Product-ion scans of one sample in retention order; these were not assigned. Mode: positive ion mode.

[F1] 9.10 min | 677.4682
117.0949 100
133.0898 87
175.1359 61
177.1159 53
89.0639 52
99.0846 43
157.1262 42
115.0793 37
87.0485 31
674.4350 28
565.3574 25
103.0431 24
144.0792 23
449.2732 22

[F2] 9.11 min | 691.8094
117.0943 100
175.1359 63
133.0903 50
389.2510 36
99.0847 35
89.0647 35
177.1143 28
233.1800 28
505.3326 27
157.1257 27
87.0485 24
115.0778 22
447.2931 22
535.3322 21

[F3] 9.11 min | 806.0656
117.0947 100
175.1355 77
233.1774 56
157.1250 48
389.2505 41
186.1268 39
491.2836 37
447.2939 37
549.3214 35
781.4887 34
505.3375 33
665.4040 32
607.3660 31
723.4501 29

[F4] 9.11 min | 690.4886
117.0949 100
133.0896 57
175.1349 51
688.7803 49
99.0847 48
115.0789 39
688.4408 39
389.2500 38
447.2891 37
233.1769 34
688.1063 33
87.0497 32
505.3227 29
89.0648 29

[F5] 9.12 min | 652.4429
649.4234 100
649.7613 85
650.0981 52
117.0944 31
389.2533 23
157.1249 21
233.1780 20
175.1371 20
650.4291 19
99.0846 18
447.2674 18
447.2907 17
505.3354 17
563.3601 17

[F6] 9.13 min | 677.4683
117.0954 100
175.1355 71
133.0893 67
177.1157 54
157.1266 43
447.2833 43
99.0846 43
115.0791 42
144.0804 38
89.0637 37
87.0489 35
233.1758 34
389.2495 32
651.4248 30

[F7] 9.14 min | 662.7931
117.0950 100
175.1363 81
133.0893 59
157.1261 55
177.1157 52
659.4311 43
659.7627 43
233.1770 42
89.0641 41
389.2495 41
463.2816 38
99.0843 37
115.0796 36
447.2925 34

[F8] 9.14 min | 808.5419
808.5374 100
117.0945 9
175.1365 7
186.1267 5
389.2517 5
447.2929 5
723.4523 5
665.4091 5
781.4890 4
505.3312 4
433.2422 4
233.1772 4
157.1247 4
157.1069 4

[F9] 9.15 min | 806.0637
117.0949 100
175.1357 96
233.1774 57
447.2953 54
157.1264 53
186.1273 49
723.4509 45
563.3774 43
505.3345 43
607.3661 41
665.4048 41
103.0434 37
781.4942 36
389.2548 35

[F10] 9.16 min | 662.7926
117.0953 100
133.0915 73
175.1357 66
389.2498 50
447.2953 37
233.1755 36
177.1180 33
89.0646 31
563.3754 30
659.7670 30
505.3348 30
157.1249 29
463.2898 23
115.0777 22

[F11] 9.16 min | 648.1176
117.0951 100
133.0899 68
175.1365 68
99.0844 47
177.1177 46
157.1267 39
447.2936 39
645.0927 39
233.1783 38
621.4194 36
644.7601 35
89.0644 35
115.0790 34
505.3365 34

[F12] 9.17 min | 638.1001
635.0865 100
634.7530 76
635.4228 63
117.0958 36
635.7619 30
87.0484 27
505.3355 20
175.1368 19
99.0847 19
563.3801 17
447.2920 17
313.1991 16
133.0901 15
389.2517 15

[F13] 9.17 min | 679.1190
679.1149 100
505.3367 18
117.0945 18
621.4172 17
447.2940 17
133.0905 16
175.1366 15
389.2556 14
563.3787 11
87.0494 11
677.4088 9
115.0787 9
331.2117 8
233.1776 8

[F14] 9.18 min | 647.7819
117.0952 100
175.1366 68
447.2900 52
644.7583 46
115.0789 42
177.1161 41
133.0896 39
99.0861 35
389.2511 30
233.1779 29
89.0651 29
157.1271 28
87.0490 26
505.3277 25

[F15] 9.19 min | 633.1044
117.0953 100
133.0896 70
175.1355 68
630.0812 47
99.0848 41
630.4136 39
447.2946 39
157.1259 38
389.2511 35
115.0803 34
177.1155 31
563.3732 31
623.3986 30
89.0653 29

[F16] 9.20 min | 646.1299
117.0950 100
175.1354 72
133.0899 54
644.0810 46
643.1654 45
447.2928 45
505.3392 43
643.4152 42
115.0795 41
99.0851 41
563.3754 41
644.4250 40
389.2485 40
89.0643 40

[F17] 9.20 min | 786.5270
786.5243 100
117.0955 9
175.1367 7
447.2928 6
389.2542 6
157.1258 5
505.3330 5
447.2595 5
737.4717 5
563.3760 5
186.1270 4
157.1072 4
505.3018 4
621.3884 4

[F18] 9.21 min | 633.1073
117.0952 100
175.1360 79
133.0899 70
630.0827 61
89.0643 59
447.2871 57
630.4134 51
115.0792 51
389.2499 51
563.3765 43
505.3296 38
157.1263 36
177.1173 35
621.4099 34

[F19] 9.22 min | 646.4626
117.0948 100
644.4169 84
175.1365 81
447.2925 80
644.0866 74
389.2535 74
644.7507 73
505.3376 59
133.0895 53
563.3711 53
157.1257 47
99.0852 46
643.4133 45
621.4230 43

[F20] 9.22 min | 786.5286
786.5236 100
117.0946 11
447.2939 8
175.1359 8
447.2590 5
389.2517 5
505.3008 5
157.1259 5
679.4323 5
505.3289 5
563.3463 5
233.1760 5
186.1258 4
621.3882 4

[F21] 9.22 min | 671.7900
669.4305 100
669.9355 73
117.0940 70
157.1257 44
175.1360 42
649.7658 41
669.1008 39
668.7620 38
115.0790 36
447.2916 35
649.4248 33
133.0914 32
103.0427 31
99.0847 31

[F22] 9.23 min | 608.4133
605.7353 100
605.3989 94
447.2958 61
606.0695 59
117.0947 42
389.2501 38
175.1345 31
505.3351 31
606.4022 30
115.0786 29
563.3787 25
158.0794 18
331.2119 18
505.2964 17

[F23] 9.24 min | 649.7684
649.7631 100
447.2939 18
117.0950 18
563.3783 18
389.2509 15
505.3357 14
621.4177 10
175.1356 10
625.3765 9
393.2108 9
331.2106 8
233.1762 8
133.0892 7
87.0484 7

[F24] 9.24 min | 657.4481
117.0952 100
175.1374 66
133.0892 64
654.4263 55
103.0429 47
87.0492 45
505.3344 44
447.2915 43
115.0791 40
157.1252 38
389.2550 38
635.4254 36
654.0840 35
99.0837 33

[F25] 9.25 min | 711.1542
117.0947 100
133.0896 68
175.1356 59
177.1151 46
157.1245 43
233.1771 38
99.0840 37
89.0643 34
115.0800 31
144.0802 27
681.4409 26
653.4135 25
708.4600 25
87.0490 23

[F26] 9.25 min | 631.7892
117.0950 100
629.7393 99
629.4113 88
447.2901 87
505.3329 83
389.2510 76
563.3752 74
175.1357 71
630.0784 63
133.0887 51
621.4127 50
581.3547 42
349.1841 41
331.2083 41

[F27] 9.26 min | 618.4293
117.0955 100
175.1357 73
389.2516 54
447.2873 49
133.0894 49
505.3323 47
563.3799 41
177.1151 38
537.3236 35
615.4027 33
157.1268 32
595.3677 31
233.1772 25
313.2006 24

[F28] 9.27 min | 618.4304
447.2932 100
117.0951 98
175.1361 89
505.3318 87
389.2508 79
563.3782 61
363.1995 56
157.1252 54
133.0900 54
331.2126 48
313.1992 46
595.3596 41
177.1170 41
615.4052 40

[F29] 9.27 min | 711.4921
117.0949 100
175.1360 90
133.0900 70
99.0852 53
115.0794 48
157.1256 44
708.1298 40
89.0644 38
177.1162 37
709.4630 33
708.4648 31
233.1763 30
389.2481 30
144.0805 26

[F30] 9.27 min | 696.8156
117.0954 100
133.0897 93
175.1364 79
177.1160 66
99.0849 50
233.1782 46
693.7925 41
115.0792 37
693.4517 36
157.1270 35
507.3156 34
89.0637 33
681.4377 31
505.3239 28

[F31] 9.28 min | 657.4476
117.0949 100
175.1369 86
654.4235 62
654.0921 56
635.4183 53
233.1764 52
87.0481 49
133.0888 46
505.3365 43
389.2504 41
635.0904 41
447.2950 41
563.3430 40
634.7574 40

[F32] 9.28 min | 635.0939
635.0876 100
117.0956 22
505.3329 20
389.2497 19
447.2911 16
175.1355 15
621.4119 13
563.3760 12
313.1990 10
349.1855 9
581.3516 7
233.1772 7
115.0788 6
157.1239 6

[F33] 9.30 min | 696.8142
117.0949 100
175.1360 92
133.0893 64
177.1154 54
115.0787 51
157.1267 50
87.0483 49
693.4543 45
99.0854 42
89.0643 40
447.2891 40
505.3271 34
233.1775 34
653.4087 33

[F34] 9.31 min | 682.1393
117.0955 100
133.0901 71
175.1357 65
679.4462 59
679.1115 47
157.1258 40
144.0808 39
177.1173 39
678.7815 38
233.1779 37
99.0844 36
89.0643 34
391.2307 32
389.2526 31

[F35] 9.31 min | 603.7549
117.0944 100
447.2939 97
505.3336 86
133.0900 75
389.2515 73
175.1367 69
377.2164 59
563.3743 54
89.0647 44
435.2577 44
313.2020 40
432.2724 40
233.1773 38
99.0848 37

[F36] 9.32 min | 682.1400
117.0951 100
175.1360 77
133.0890 63
89.0646 44
99.0848 41
87.0490 40
679.4556 38
447.2943 37
177.1143 36
157.1261 34
115.0791 31
389.2511 31
651.4280 30
233.1769 29

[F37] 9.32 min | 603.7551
447.2930 100
389.2525 90
505.3354 78
563.3784 66
117.0948 59
175.1354 48
600.7232 46
551.3409 41
331.2086 40
600.3929 35
313.1999 34
461.2873 33
186.1275 32
506.3396 31

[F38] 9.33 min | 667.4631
117.0960 100
175.1369 91
664.4414 76
133.0896 72
87.0493 70
157.1249 45
664.7714 43
447.2889 40
623.3998 40
115.0796 39
637.4145 35
449.2761 34
177.1152 34
664.1054 33

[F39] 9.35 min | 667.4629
117.0949 100
175.1361 73
87.0491 54
133.0888 53
89.0650 41
115.0781 37
99.0855 35
477.3051 34
157.1255 33
664.4361 29
177.1170 28
447.2958 28
664.1018 28
535.3420 28

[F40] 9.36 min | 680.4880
678.4419 100
678.1058 86
678.7787 74
117.0949 72
175.1361 58
447.2956 50
505.3329 47
133.0895 46
389.2521 43
177.1166 36
99.0852 31
433.2716 30
233.1776 29
563.3794 28

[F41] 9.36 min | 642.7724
639.7579 100
639.4250 93
117.0956 56
640.0944 46
640.4208 43
175.1354 41
447.2958 31
505.3299 29
389.2528 29
133.0889 29
115.0797 28
563.3782 27
99.0846 22
621.4191 22

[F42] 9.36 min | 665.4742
117.0956 100
175.1356 73
663.4325 60
133.0898 54
447.2910 47
87.0489 44
99.0854 40
233.1768 38
115.0795 37
389.2491 37
157.1241 35
505.3345 35
89.0648 34
177.1161 32

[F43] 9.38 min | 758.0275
758.0208 100
447.2930 13
563.3765 12
505.3341 11
117.0949 10
389.2521 10
175.1362 10
621.4192 9
679.4592 8
737.5023 6
233.1774 6
157.1248 5
186.1262 5
331.2111 4

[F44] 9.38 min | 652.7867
117.0955 100
175.1359 92
133.0900 87
505.3314 48
389.2522 47
177.1157 46
419.2610 45
447.2944 43
89.0643 43
649.7659 42
157.1253 41
99.0842 40
649.4311 39
405.2466 38

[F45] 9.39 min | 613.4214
447.2934 100
389.2546 88
505.3347 79
117.0942 75
563.3732 54
157.1255 46
463.2527 46
175.1353 46
103.0431 43
331.2117 40
313.1986 40
521.2889 39
233.1780 39
611.8890 36

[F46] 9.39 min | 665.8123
663.7662 100
663.4335 100
664.1006 99
117.0951 71
175.1365 52
505.3350 49
389.2523 40
447.2928 37
133.0888 34
563.3734 34
621.4166 31
233.1764 26
87.0487 25
393.2089 23

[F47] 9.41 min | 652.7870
117.0950 100
447.2898 95
175.1357 91
505.3283 69
389.2508 53
621.4150 49
133.0900 47
99.0853 46
563.3701 41
639.3951 39
115.0799 39
649.4244 38
649.7628 38
233.1794 37

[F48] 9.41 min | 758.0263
758.0219 100
447.2930 15
505.3357 12
117.0949 12
389.2523 11
563.3776 10
621.4185 10
756.5018 9
679.4597 9
175.1359 9
737.5033 6
233.1771 6
186.1275 6
157.1075 5

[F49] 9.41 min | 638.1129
635.4105 100
635.6625 89
117.0952 85
635.9102 73
175.1371 71
133.0898 60
389.2538 49
505.3340 49
447.2953 47
89.0645 42
563.3771 41
636.1631 41
477.3041 39
635.0872 37

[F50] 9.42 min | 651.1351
649.0922 100
648.7557 94
649.4230 76
447.2889 69
117.0948 69
389.2499 67
505.3322 67
563.3764 53
175.1364 47
621.4174 47
233.1779 33
133.0895 33
648.6904 32
407.2281 31

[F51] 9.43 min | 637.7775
117.0949 100
635.4150 75
635.6616 72
447.2933 69
175.1352 67
505.3359 52
133.0893 52
389.2540 50
99.0848 48
115.0798 47
157.1257 45
635.9121 45
634.7507 42
563.3759 39

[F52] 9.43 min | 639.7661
639.7608 100
117.0947 11
447.2959 11
505.3369 8
175.1365 8
389.2524 7
133.0894 6
637.4214 6
621.4188 6
563.3780 6
157.1253 5
233.1777 5
491.3199 4
115.0785 4

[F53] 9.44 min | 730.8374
117.0945 100
175.1371 88
133.0901 60
727.4681 47
99.0843 47
177.1156 44
157.1268 44
728.4999 43
89.0647 33
728.9969 31
727.8076 30
233.1775 29
115.0797 29
87.0490 26

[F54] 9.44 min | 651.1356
649.0936 100
648.7571 99
649.4266 58
117.0953 35
447.2912 35
389.2501 29
175.1361 27
563.3753 26
505.3329 26
621.4158 20
639.3897 17
233.1767 17
331.2106 14
349.1829 13

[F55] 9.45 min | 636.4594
117.0952 100
634.0806 80
634.4172 69
505.3369 69
447.2941 65
175.1370 62
389.2525 60
634.7506 54
563.3777 50
233.1779 41
621.4231 38
133.0900 36
313.2000 35
157.1266 34

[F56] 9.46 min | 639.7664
639.7593 100
117.0949 13
447.2944 12
389.2535 11
505.3332 10
175.1363 8
563.3765 8
313.2017 7
621.4176 6
637.4266 5
483.3052 5
331.2115 5
454.2861 5
595.3669 5

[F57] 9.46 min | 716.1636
117.0947 100
133.0898 68
175.1357 49
157.1253 49
177.1155 40
233.1794 40
712.7988 35
99.0847 33
115.0796 28
89.0644 26
593.3906 25
681.4349 25
651.4291 24
653.4069 23

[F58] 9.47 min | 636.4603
634.4167 100
634.0804 98
117.0951 60
634.7501 59
447.2933 49
389.2539 46
505.3373 41
175.1364 34
563.3774 32
621.4169 31
233.1789 28
133.0898 26
313.2015 25
99.0844 22

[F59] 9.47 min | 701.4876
698.4548 100
698.9564 60
117.0947 49
175.1363 35
699.4576 30
133.0904 28
157.1239 18
698.7937 18
177.1160 17
698.1306 16
89.0641 16
233.1777 16
115.0794 15
99.0843 15

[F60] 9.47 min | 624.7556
624.7494 100
117.0943 13
447.2927 11
505.3357 9
389.2535 9
622.0309 8
621.4193 8
563.3770 7
609.3826 7
175.1361 7
435.2592 6
133.0897 5
331.2106 5
551.3409 5

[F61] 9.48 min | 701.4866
698.4550 100
117.0957 82
698.9560 64
175.1361 47
133.0907 47
699.4552 41
99.0846 31
87.0487 28
177.1158 27
157.1255 26
233.1781 24
115.0790 24
447.2874 22
89.0650 22

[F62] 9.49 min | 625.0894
625.0840 100
117.0953 11
389.2531 10
505.3340 10
447.2937 9
563.3776 8
622.0301 8
175.1364 7
609.3831 7
621.4207 6
461.2924 5
313.1992 5
133.0889 4
157.1261 4

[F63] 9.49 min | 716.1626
117.0955 100
712.4672 83
175.1362 72
712.7989 68
713.1365 45
505.3336 39
157.1261 38
447.2923 37
389.2533 37
233.1774 35
133.0902 35
115.0798 33
166.0954 29
99.0842 29

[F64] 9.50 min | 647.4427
117.0954 100
175.1352 79
563.3774 71
505.3363 71
447.2941 70
625.0848 64
389.2507 60
157.1273 53
621.4140 51
624.7507 46
115.0797 44
103.0432 42
625.4209 41
644.4199 38

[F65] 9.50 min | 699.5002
175.1366 100
117.0955 100
697.7897 94
697.4477 81
133.0900 74
99.0851 68
233.1782 65
115.0794 61
87.0492 60
177.1174 52
447.2890 52
89.0638 43
696.4630 36
637.4131 36

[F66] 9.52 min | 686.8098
133.0896 100
175.1370 88
117.0950 85
683.4490 80
683.7845 74
157.1264 70
115.0787 63
99.0846 50
651.4316 47
87.0493 45
233.1792 44
637.4140 43
681.4420 41
405.2477 41

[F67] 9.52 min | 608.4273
447.2943 100
505.3367 91
117.0953 90
389.2526 83
175.1364 82
563.3823 75
565.3593 55
605.4017 51
449.2766 48
313.2040 44
115.0796 39
605.0641 38
439.2820 36
410.2646 35

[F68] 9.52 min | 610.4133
610.4089 100
389.2527 11
447.2940 11
505.3353 8
117.0956 7
175.1362 6
563.3772 6
391.2331 5
313.2013 4
381.2376 4
449.2745 4
565.3588 4
233.1778 4
507.3190 3

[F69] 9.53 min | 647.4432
117.0955 100
447.2966 83
505.3371 79
175.1363 76
563.3731 66
389.2509 60
233.1799 57
621.4183 56
644.4315 52
157.1261 47
133.0891 45
625.0866 45
115.0811 44
103.0442 33

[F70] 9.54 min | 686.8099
117.0947 100
175.1357 78
683.4469 60
133.0900 47
447.2928 45
389.2540 44
563.3796 43
505.3357 42
99.0853 40
683.7849 40
685.2137 40
233.1773 38
683.1142 35
621.4182 33

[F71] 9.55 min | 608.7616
447.2941 100
389.2538 88
117.0951 86
505.3362 75
605.3988 65
563.3774 61
175.1374 55
233.1767 44
391.2318 41
449.2759 38
177.1146 36
605.7300 34
507.3167 34
157.1256 31

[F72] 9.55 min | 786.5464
786.5430 100
447.2942 11
505.3361 10
563.3778 10
389.2528 8
621.4193 8
117.0947 7
679.4603 7
175.1363 6
186.1273 6
737.5032 6
157.1070 4
233.1774 4
331.2117 3

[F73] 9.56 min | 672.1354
117.0953 100
175.1371 89
133.0903 80
668.7750 62
157.1267 53
669.1115 49
669.4365 48
233.1779 48
115.0793 44
447.2919 43
505.3344 42
89.0649 39
99.0852 39
651.4290 39

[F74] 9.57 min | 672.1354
117.0953 100
133.0900 73
175.1359 64
447.2914 53
157.1258 49
389.2502 47
505.3323 46
89.0646 45
669.1110 44
668.7756 44
99.0840 43
669.4374 39
87.0490 39
115.0795 38

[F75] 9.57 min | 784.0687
781.1843 100
780.8483 85
781.5165 70
117.0949 67
447.2937 65
505.3345 59
175.1367 57
563.3773 53
389.2523 46
621.4196 45
679.4620 45
781.8497 38
737.5028 34
186.1275 31

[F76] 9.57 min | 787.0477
787.0433 100
447.2932 11
505.3359 10
563.3771 10
389.2524 10
621.4190 9
117.0950 9
679.4600 8
737.5002 6
175.1364 6
186.1280 5
157.1083 4
233.1772 4
331.2122 4

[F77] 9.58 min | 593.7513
447.2940 100
389.2534 85
505.3324 65
175.1357 50
117.0954 48
563.3735 46
521.3311 45
591.3851 43
405.2463 42
233.1779 33
417.2662 31
313.2038 31
463.2886 29
564.3784 27

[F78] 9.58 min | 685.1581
683.1141 100
682.7784 80
683.4466 77
117.0948 36
175.1362 24
505.3331 23
447.2923 20
389.2542 19
563.3740 19
679.4614 17
621.4174 15
393.2114 15
625.3786 12
659.1068 11

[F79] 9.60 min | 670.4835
668.4395 100
668.1050 100
668.7744 76
117.0955 52
447.2904 46
505.3316 43
175.1363 39
389.2531 37
563.3751 35
621.4171 32
133.0902 26
233.1776 21
99.0853 21
349.1855 19

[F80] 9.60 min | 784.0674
781.1848 100
780.8508 88
781.5187 71
447.2949 64
563.3783 60
117.0952 59
505.3360 59
175.1355 53
389.2547 51
621.4209 51
679.4606 42
781.8513 38
233.1788 36
737.5035 33

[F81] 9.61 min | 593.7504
447.2969 100
389.2516 85
117.0956 71
563.3761 59
505.3379 50
175.1357 42
591.8907 38
446.2838 36
405.2491 35
590.7280 34
579.3716 33
590.3926 31
313.2035 30
233.1786 30

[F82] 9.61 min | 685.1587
683.1152 100
682.7815 95
683.4505 73
117.0951 22
505.3347 17
563.3773 17
447.2941 16
175.1360 16
389.2503 14
621.4198 13
679.4636 11
393.2122 10
659.1084 10
659.4445 10

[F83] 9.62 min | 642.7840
639.4233 100
175.1356 86
447.2951 83
117.0962 83
157.1268 74
505.3381 64
639.7574 63
640.4128 52
133.0890 52
389.2521 49
99.0844 47
563.3754 44
621.4220 44
639.6696 43

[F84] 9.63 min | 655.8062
653.4263 100
653.7651 81
654.1017 56
117.0957 54
447.2966 49
389.2535 46
175.1371 39
505.3373 35
621.4212 30
563.3768 30
133.0900 29
233.1776 26
313.2007 19
157.1258 18

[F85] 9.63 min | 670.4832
668.4423 100
668.1061 88
668.7752 64
447.2909 22
389.2494 20
563.3762 20
505.3346 19
117.0955 19
621.4210 16
175.1364 13
639.3972 12
133.0906 11
99.0844 10
407.2291 9

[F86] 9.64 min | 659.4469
659.4435 100
447.2957 17
389.2538 16
117.0951 15
505.3350 14
563.3781 11
621.4203 10
175.1369 9
454.2860 8
425.2657 8
363.2020 8
396.2437 8
483.3077 8
653.4160 8

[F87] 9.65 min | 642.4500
117.0952 100
639.4203 88
447.2935 81
563.3774 75
175.1366 74
505.3356 70
389.2518 57
99.0849 52
133.0897 49
621.4203 48
157.1257 43
609.3813 43
233.1789 39
313.2014 36

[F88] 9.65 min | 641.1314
639.4219 100
117.0955 86
447.2943 83
389.2509 71
505.3354 70
639.0881 56
639.1666 55
563.3773 55
638.7531 54
175.1360 53
621.4193 44
157.1251 37
133.0898 37
403.2512 36

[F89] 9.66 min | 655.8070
653.7651 100
653.4277 97
654.0996 56
447.2949 30
117.0951 30
505.3352 27
389.2523 25
621.4188 23
175.1361 17
563.3793 16
233.1784 16
133.0898 13
363.1996 13
313.2020 13

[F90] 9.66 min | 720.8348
117.0950 100
175.1366 71
717.4697 45
99.0853 44
717.8096 43
133.0896 42
157.1259 40
87.0491 39
233.1782 39
115.0790 38
177.1151 33
718.1495 30
651.4348 25
695.4555 25

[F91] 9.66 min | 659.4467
659.4427 100
447.2941 20
389.2535 18
117.0957 16
563.3746 14
175.1369 13
621.4174 13
505.3369 13
653.4085 11
425.2648 10
313.1999 9
233.1778 8
483.3040 8
454.2852 8

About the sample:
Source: Mus musculus
MS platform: impact
Study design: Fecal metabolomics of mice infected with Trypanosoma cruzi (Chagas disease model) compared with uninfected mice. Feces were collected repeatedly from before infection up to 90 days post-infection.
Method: LC-MS C18 positive ESI, maXis Impact
Treatment: Trypanosoma cruzi infection (CL+Luc)
Latitude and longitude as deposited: 32.84 N, 117.26 W
Time: day 90 post-infection
Infection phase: post
Extract: 50% methanol
Health: Chagas disease (infected)
Material: feces
